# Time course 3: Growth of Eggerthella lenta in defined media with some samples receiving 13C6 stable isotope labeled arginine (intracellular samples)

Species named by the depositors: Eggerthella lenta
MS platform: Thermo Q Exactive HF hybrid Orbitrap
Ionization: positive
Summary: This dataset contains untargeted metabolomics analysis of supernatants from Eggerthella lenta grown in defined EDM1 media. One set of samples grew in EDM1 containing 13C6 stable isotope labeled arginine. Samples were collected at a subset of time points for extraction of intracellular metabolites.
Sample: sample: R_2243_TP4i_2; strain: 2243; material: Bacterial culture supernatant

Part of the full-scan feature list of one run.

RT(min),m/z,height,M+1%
9.44,214.0465,5.4e4,-
9.44,145.9547,5.3e4,-
9.44,132.1045,4.9e4,-
9.44,118.0884,4.4e4,-
9.44,140.9619,4.1e4,-
9.45,349.2312,5.9e5,15
9.45,112.0871,5.7e5,-
9.45,129.1137,4.0e5,-
9.45,95.0493,3.2e5,-
9.45,174.4700,2.6e5,-
9.45,196.1592,2.0e5,-
9.45,157.1089,1.7e5,-
9.45,447.2084,1.5e5,-
9.45,101.0792,1.5e5,-
9.45,114.1027,1.3e5,-
9.45,74.0239,8.0e4,-
9.45,567.1676,6.8e4,-
9.45,196.1185,6.1e4,-
9.45,74.0982,4.6e4,-
9.45,114.0915,3.4e5,-
9.45,180.1355,1.2e5,-
9.45,60.0559,1.0e5,-
9.45,186.1493,8.2e4,-
9.45,131.1293,7.1e4,-
9.45,159.0264,4.8e4,-
9.45,99.0554,4.7e4,-
9.45,128.1072,4.7e4,-
9.45,132.0658,3.9e4,-
9.45,93.0448,3.9e4,-
9.47,424.9927,6.4e4,-
9.48,295.0783,1.5e5,-
9.48,216.0811,1.4e5,-
9.48,106.0864,1.1e5,-
9.48,119.0857,7.4e4,-
9.49,127.0980,1.7e5,-
9.50,291.9070,8.7e4,-
9.50,197.1674,8.3e4,-
9.50,348.8581,7.6e4,-
9.50,192.1017,4.6e4,-
9.51,305.1460,1.9e5,-
9.51,158.0241,1.0e5,-
9.51,193.9300,6.2e4,-
9.52,159.0766,6.4e5,-
9.53,169.0948,2.9e5,-
9.53,101.1075,8.2e4,-
9.53,136.0219,5.8e4,-
9.53,74.0787,4.5e4,-
9.53,87.0442,4.0e4,-
9.53,462.1473,3.9e4,-
9.54,90.0551,5.7e5,-
9.54,120.1036,4.1e5,-
9.54,60.0446,4.0e5,-
9.54,129.1025,4.0e5,-
9.54,196.1805,1.8e5,-
9.54,148.1103,1.7e5,-
9.54,217.0981,7.9e4,-
9.54,371.3163,4.3e4,-
9.54,142.0006,4.0e4,-
9.55,121.0875,2.9e5,-
9.55,88.0758,2.2e5,-
9.55,214.0639,1.6e5,-
9.56,132.6654,1.1e5,-
9.56,233.1220,7.6e4,-
9.56,138.1143,5.7e5,-
9.56,214.1192,1.4e5,-
9.56,562.3435,1.1e5,-
9.56,78.0423,6.3e4,-
9.57,98.0602,4.0e5,-
9.57,214.0706,3.9e5,-
9.57,133.5296,3.2e5,-
9.57,115.7200,2.4e5,30
9.57,116.4228,2.3e5,-
9.57,417.0840,1.5e5,-
9.57,235.0224,1.1e5,-
9.57,74.0239,1.1e5,-
9.57,451.1969,8.2e4,-
9.57,115.4345,6.9e4,-
9.57,71.0493,5.8e4,-
9.57,540.3310,4.6e4,-
9.58,88.0758,2.4e5,-
9.58,198.1769,1.8e5,-
9.58,233.0224,1.5e5,-
9.58,68.0497,8.7e4,-
9.58,140.9970,8.0e4,-
9.58,463.0898,7.3e4,-
9.59,155.0792,4.3e5,-
9.59,385.1463,2.1e5,-
9.59,115.7203,2.0e5,-
9.59,319.1067,9.1e4,-
9.59,232.1138,6.7e4,-
9.59,200.0745,6.0e4,-
9.60,133.0674,4.1e5,-
9.61,172.1529,6.2e4,-
9.62,113.0711,5.0e5,-
9.62,215.1036,1.1e5,-
9.63,214.1496,3.0e5,-
9.63,116.0807,1.7e5,-
9.63,139.9880,1.4e5,-
9.63,419.0843,8.4e4,-
9.63,214.0500,7.3e4,-
9.63,146.0272,6.6e4,-
9.63,196.1189,6.6e4,-
9.63,98.0965,5.0e4,-
9.64,90.0551,5.4e5,-
9.64,214.0341,3.3e5,-
9.64,116.0844,1.5e5,-
9.64,321.1070,1.4e5,-
9.64,483.1238,1.1e5,-
9.64,219.0483,5.1e4,-
9.64,142.0005,3.9e4,-
9.64,85.0761,1.7e5,-
9.64,133.1273,1.5e5,-
9.64,214.1256,1.1e5,-
9.65,214.1443,2.6e5,-
9.65,215.1051,1.3e5,-
9.65,282.0579,6.2e4,-
9.65,191.1142,5.7e4,-
9.65,195.1224,4.6e4,-
9.65,188.9793,3.9e4,-
9.67,139.9881,2.4e5,-
9.67,214.9723,2.0e5,-
9.67,213.2127,1.8e5,-
9.67,213.9742,5.3e4,-
9.69,90.0551,5.1e5,-
9.69,214.1459,3.5e5,13
9.69,143.9592,2.6e5,-
9.69,145.9547,1.2e5,-
9.69,286.9942,8.7e4,-
9.69,106.0499,7.4e4,-
9.69,116.9720,6.7e4,-
9.69,114.9564,4.3e4,-
9.69,206.0669,4.3e4,-
9.69,101.1074,3.9e4,-
9.70,88.0758,2.1e5,-
9.70,134.0813,1.8e5,-
9.70,140.9960,1.8e5,-
9.70,106.0864,8.9e4,-
9.70,284.9937,8.9e4,-
9.70,141.9836,8.5e4,-
9.70,236.9570,8.5e4,-
9.70,98.9615,7.8e4,-
9.70,384.9713,7.7e4,-
9.70,95.0605,6.6e4,-
9.70,142.9915,6.2e4,-
9.70,214.2036,4.7e4,-
9.71,142.0040,2.1e5,-
9.71,214.0555,9.4e4,-
9.71,382.9710,6.7e4,-
9.71,373.0153,5.3e4,-
9.71,60.0640,3.9e4,-
9.72,214.0673,2.4e5,-
9.72,293.9079,6.1e4,-
9.72,253.0571,4.2e4,-
9.75,214.0312,3.8e5,12
9.75,231.1110,1.5e5,-
9.75,215.0808,1.2e5,-
9.75,161.9698,5.8e4,-
9.75,664.1184,5.2e4,-
9.75,118.0690,4.2e4,-
9.76,60.0446,4.8e5,-
9.76,88.0758,2.3e5,-
9.76,86.0602,1.8e5,-
9.76,196.1837,7.2e4,-
9.76,106.0500,6.1e4,-
9.76,139.0504,5.4e4,-
9.76,169.0973,3.9e4,-
9.78,198.1815,1.7e5,-
9.78,197.1676,9.8e4,-
9.79,216.0810,1.5e5,-
9.79,198.1957,6.9e4,-
9.79,220.1705,5.1e4,-
9.81,198.1770,2.5e5,-
9.81,193.9299,8.9e4,-
9.81,348.8579,7.5e4,-
9.81,214.0513,6.4e4,-
9.81,113.1074,5.0e4,-
9.81,584.8602,4.6e4,-
9.81,227.2197,4.5e4,-
9.81,262.9078,4.4e4,-
9.81,170.1175,4.2e4,-
9.81,185.9833,4.1e4,-
9.82,142.0039,1.7e5,-
9.82,291.9070,1.2e5,-
9.82,142.9483,9.6e4,-
9.82,214.0570,9.3e4,-
9.84,343.2124,4.8e4,-
9.85,370.8402,4.7e4,-
9.86,214.1497,2.8e5,13
9.86,74.0602,1.4e5,-
9.86,158.0349,5.8e4,-
9.87,196.1805,1.7e5,-
9.87,132.1045,5.6e4,-
9.87,159.1212,5.0e4,-
9.87,132.1079,4.2e4,-
9.89,608.0899,9.0e4,-
9.89,214.2113,5.5e4,-
9.89,173.1285,4.0e4,-
9.89,263.0135,4.8e5,-
9.89,117.0741,3.3e5,-
9.89,159.0766,2.5e5,-
9.89,110.0714,1.1e5,-
9.89,122.0813,8.7e4,-
9.89,294.9507,6.4e4,-
9.89,116.0737,4.8e4,-
9.89,392.9280,4.8e4,-
9.91,70.0653,5.1e5,-
9.91,60.2568,9.4e4,-
9.91,60.2578,9.2e4,-
9.91,181.1391,8.1e4,-
9.91,74.0239,3.9e4,-
9.91,157.0611,3.8e4,-
9.92,73.0761,4.8e4,-
9.92,106.0497,4.7e4,-
9.93,214.1479,3.1e5,-
9.93,88.0758,1.9e5,-
9.94,95.0493,4.0e5,-
9.94,216.0810,1.4e5,-
9.94,204.0865,1.0e5,-
9.94,195.1230,5.9e4,-
9.94,218.0845,4.2e4,-
9.95,214.0347,2.9e5,-
9.95,122.0966,1.2e5,-
9.95,214.1403,8.4e4,-
9.95,119.0857,7.7e4,-
9.95,216.0735,5.3e4,-
9.95,137.9834,4.9e4,-
9.95,159.0267,4.9e4,-
9.96,198.1770,2.2e5,-
9.96,234.9480,7.8e4,-
9.96,214.2046,6.4e4,-
9.96,196.1209,6.1e4,-
9.96,106.0500,5.9e4,-
9.96,291.8980,4.8e4,-
9.97,213.2075,1.0e5,-
9.97,214.0535,6.3e4,-
9.98,196.1614,2.3e5,-
9.98,215.0807,1.1e5,-
9.99,74.0602,1.6e5,-
9.99,214.9775,1.0e5,-
9.99,214.0565,7.1e4,-
10.00,90.0551,5.3e5,-
10.00,60.0446,4.4e5,-
10.00,105.0449,2.2e5,-
10.00,88.0758,2.1e5,-
10.00,140.9619,8.7e4,-
10.00,214.1259,6.7e4,-
10.00,181.9882,4.7e4,-
10.00,229.2001,4.1e4,-
10.01,214.1452,3.7e5,-
10.01,198.1769,2.3e5,-
10.01,214.0513,8.8e4,-
10.01,196.1553,7.9e4,-
10.02,214.9719,1.6e5,-
10.03,540.3321,5.3e4,-
10.03,227.2197,4.3e4,-
10.04,60.0446,3.9e5,-
10.04,213.9769,5.1e4,-
10.04,159.0266,4.0e4,-
10.07,105.0449,2.1e5,-
10.07,214.1203,9.7e4,-
10.07,158.0213,5.8e4,-
10.07,348.8583,4.9e4,-
10.07,213.8703,4.8e4,-
10.07,606.3708,4.2e4,-
10.08,291.9069,1.1e5,-
10.09,313.0163,1.6e5,-
10.09,214.0592,1.2e5,-
10.09,214.1227,1.1e5,-
10.09,198.1961,7.3e4,-
10.09,562.8462,3.9e4,-
10.10,90.0551,5.5e5,-
10.10,228.2325,4.1e4,-
10.11,70.0653,2.7e5,-
10.11,74.0601,1.8e5,-
10.11,100.1122,1.6e5,-
10.12,236.9569,4.4e4,-
10.13,159.0266,4.7e4,-
10.14,95.0493,4.3e5,-
10.14,272.8629,3.9e4,-
10.15,214.0302,3.5e5,-
10.15,214.0673,2.6e5,-
10.15,196.1616,2.2e5,-
10.15,151.0355,1.7e5,-
10.15,128.0194,7.6e4,-
10.15,196.1175,5.8e4,-
10.15,215.1503,4.4e4,-
10.16,198.1770,2.3e5,-
10.17,74.0602,1.9e5,-
10.17,86.0981,3.9e4,-
10.19,95.0492,4.5e5,-
10.19,196.1801,1.7e5,-
10.19,142.9482,1.2e5,-
10.19,231.1304,7.9e4,-
10.19,198.1955,7.3e4,-
10.20,214.0433,5.7e4,-
10.23,95.0493,5.1e5,-
10.23,215.0772,5.5e4,-
10.23,228.2333,4.5e4,-
10.24,105.0449,2.2e5,-
10.24,110.0088,1.3e5,-
10.24,494.8129,7.9e4,-
10.24,198.1959,5.9e4,-
10.24,118.0674,5.2e4,-
10.24,118.0689,4.2e4,-
10.25,198.1769,2.2e5,-
10.25,198.1814,1.7e5,-
10.26,61.0399,2.0e5,-
10.26,119.0856,7.0e4,-
10.26,196.2203,6.6e4,-
10.26,78.0422,5.4e4,-
10.26,562.8460,4.1e4,-
10.27,86.0602,2.1e5,-
10.27,234.9564,8.1e4,-
10.29,214.0351,2.9e5,-
10.29,198.1769,2.4e5,-
10.29,88.0758,2.3e5,-
10.29,214.9774,8.9e4,-
10.29,197.1680,8.5e4,-
10.29,370.8401,4.4e4,-
10.30,220.8916,5.8e4,-
10.31,215.1043,1.2e5,-
10.31,213.2075,9.2e4,-
10.31,196.2223,4.6e4,-
10.31,161.9698,4.2e4,-
10.31,106.0499,4.0e4,-
10.32,60.0446,4.4e5,-
10.32,61.0399,2.2e5,-
10.32,151.0966,4.0e4,-
10.33,214.1087,4.0e5,-
10.33,196.1803,1.7e5,-
10.33,215.1049,1.3e5,-
10.33,214.1227,8.5e4,-
10.33,214.1302,7.2e4,-
10.33,196.1865,5.7e4,-
10.34,214.0477,7.1e4,-
10.34,195.1230,4.2e4,-
10.35,86.0967,6.0e5,-
10.36,214.0417,5.5e4,-
10.36,106.0491,4.0e4,-
10.37,60.0447,5.1e5,-
10.37,231.1303,7.9e4,-
10.37,198.1959,6.9e4,-
10.38,198.1769,2.4e5,-
10.38,540.3318,4.9e4,-
10.40,196.1594,2.3e5,-
10.40,197.1683,9.0e4,-
10.41,90.0551,5.5e5,-
10.41,84.9598,5.4e5,-
10.41,70.0653,2.1e5,-
10.41,119.0857,6.5e4,-
10.41,106.0500,5.1e4,-
10.42,113.9639,1.7e5,-
10.42,213.2072,9.5e4,-
10.42,214.9773,9.4e4,-
10.42,195.1231,5.4e4,-
10.42,158.0359,4.8e4,-
10.43,198.1814,1.5e5,-
10.44,86.0601,2.4e5,-
10.44,196.1518,5.2e4,-
10.45,74.0602,1.7e5,-
10.45,196.1555,8.0e4,-
10.45,78.0423,5.7e4,-
10.47,61.0399,1.8e5,-
10.47,159.0267,5.4e4,-
10.47,214.2108,4.7e4,-
10.49,86.0602,2.2e5,-
10.49,200.0745,6.4e4,-
10.50,158.0195,6.5e4,-
10.50,220.1705,5.3e4,-
10.51,60.0446,4.0e5,-
10.51,78.0423,7.9e4,-
10.51,119.0856,6.9e4,-
10.51,136.9314,4.5e4,-
10.53,93.0739,9.1e4,-
10.53,159.0266,5.8e4,-
10.53,195.9680,3.9e4,-
10.54,216.0809,1.3e5,-
10.54,214.1397,6.2e4,-
10.54,126.9898,5.0e4,-
10.54,129.9793,4.1e4,-
10.55,95.0493,5.0e5,-
10.55,113.9639,2.1e5,-
10.55,196.1837,1.1e5,-
10.55,177.9580,8.9e4,-
10.55,215.0356,4.6e4,-
10.55,152.9475,4.3e4,-
10.56,90.0551,5.2e5,-
10.56,215.0775,6.1e4,-
10.57,214.1088,4.6e5,-
10.57,214.0673,2.9e5,-
10.57,215.1049,1.3e5,-
10.58,214.1193,1.2e5,-
10.58,214.1256,7.2e4,-
10.58,196.1873,6.8e4,-
10.58,132.1075,4.5e4,-
10.58,218.9840,3.9e4,-
10.59,90.0551,6.1e5,-
10.59,195.1239,6.7e4,-
10.61,167.0130,4.7e5,8
10.61,143.9970,2.5e5,-
